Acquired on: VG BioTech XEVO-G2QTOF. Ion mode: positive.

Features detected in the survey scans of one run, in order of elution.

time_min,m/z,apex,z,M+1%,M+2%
5.18,233.151,2.5e2,-,-,-
5.18,861.323,1.7e2,-,-,-
5.18,323.262,1.2e2,-,-,-
5.20,303.232,4.7e2,-,-,-
5.20,285.220,4.0e2,-,-,-
5.20,195.060,2.6e2,-,-,-
5.20,485.261,2.4e2,-,-,-
5.20,259.206,2.4e2,-,-,-
5.20,413.178,1.9e2,-,-,-
5.20,269.226,1.8e2,-,-,-
5.20,155.106,1.5e2,-,-,-
5.22,487.272,3.9e2,-,-,-
5.22,433.236,3.3e2,-,-,-
5.25,277.631,5.2e2,-,-,-
5.27,624.291,4.2e2,-,-,-
5.27,551.284,2.5e2,-,-,-
5.31,1187.471,4.9e2,-,-,-
5.31,321.242,3.1e2,-,-,-
5.31,325.272,2.4e2,-,-,-
5.33,311.197,6.2e2,-,-,-
5.33,151.074,5.6e2,-,-,-
5.33,167.071,4.4e2,-,-,-
5.33,987.516,4.4e2,-,-,-
5.33,1174.498,3.7e2,-,-,-
5.33,611.158,3.0e2,-,-,-
5.33,830.305,2.3e2,-,-,-
5.36,267.172,4.9e2,-,-,-
5.36,298.204,1.9e2,-,-,-
5.38,187.099,4.4e2,-,-,-
5.38,457.289,3.8e2,-,-,-
5.40,501.325,5.8e2,-,-,-
5.40,455.278,3.4e2,-,-,-
5.40,409.174,2.0e2,-,-,-
5.40,237.147,1.3e2,-,-,-
5.44,552.235,6.1e2,-,-,-
5.44,365.145,6.0e2,-,-,-
5.44,749.377,5.5e2,-,-,-
5.44,1151.452,5.3e2,-,-,-
5.44,1053.469,1.9e2,-,-,-
5.44,195.063,1.9e2,-,-,-
5.46,1161.988,5.8e2,-,-,-
5.46,1202.944,4.8e2,-,-,-
5.46,125.060,3.5e2,-,-,-
5.46,425.265,2.9e2,-,-,-
5.46,1088.479,2.0e2,-,-,-
5.46,417.240,1.9e2,-,-,-
5.46,559.280,1.7e2,-,-,-
5.49,1192.453,5.8e2,-,-,-
5.49,107.085,4.1e2,-,-,-
5.49,1152.972,3.5e2,2,151,-
5.49,379.125,3.4e2,-,-,-
5.49,1453.576,2.7e2,-,-,-
5.49,765.373,2.4e2,-,-,-
5.49,233.190,2.2e2,-,-,-
5.49,587.232,1.1e2,-,-,-
5.52,765.359,6.6e2,-,-,-
5.52,215.178,5.9e2,-,-,-
5.52,175.149,3.7e2,-,-,-
5.52,285.223,3.0e2,-,-,-
5.52,201.166,2.6e2,-,-,-
5.52,706.346,2.6e2,-,-,-
5.52,269.226,2.5e2,-,-,-
5.52,628.283,2.3e2,-,-,-
5.52,646.294,2.0e2,-,-,-
5.52,1194.524,1.9e2,-,-,-
5.52,852.428,1.4e2,-,-,-
5.56,618.258,4.6e2,-,-,-
5.56,639.178,3.8e2,-,-,-
5.56,191.140,2.5e2,-,-,-
5.59,705.336,2.6e2,-,-,-
5.59,417.159,1.6e2,-,-,-
5.61,523.262,1.7e2,-,-,-
5.61,319.226,1.6e2,-,-,-
5.63,181.122,2.8e2,-,-,-
5.63,590.262,2.5e2,-,-,-
5.63,207.136,2.3e2,-,-,-
5.63,149.132,2.1e2,-,-,-
5.63,295.230,1.5e2,-,-,-
5.64,209.153,1.8e2,-,-,-
5.64,109.101,1.7e2,-,-,-
5.64,409.304,1.3e2,-,-,-
5.64,608.298,1.2e2,-,-,-
5.66,365.141,5.6e2,-,-,-
5.66,143.068,2.9e2,-,-,-
5.66,624.281,1.3e2,-,-,-
5.70,435.261,2.9e2,-,-,-
5.70,201.162,2.5e2,-,-,-
5.70,158.961,1.8e2,-,-,-
5.70,145.051,1.4e2,-,-,-
5.73,127.039,5.6e2,-,-,-
5.73,703.323,5.6e2,-,-,-
5.73,519.326,5.2e2,-,-,-
5.73,551.287,2.8e2,-,-,-
5.73,751.378,2.7e2,-,-,-
5.73,503.322,2.2e2,-,-,-
5.73,311.232,2.0e2,-,-,-
5.73,271.203,1.7e2,-,-,-
5.75,1333.609,5.1e2,-,-,-
5.75,111.019,4.7e2,-,-,-
5.75,229.183,4.1e2,-,-,-
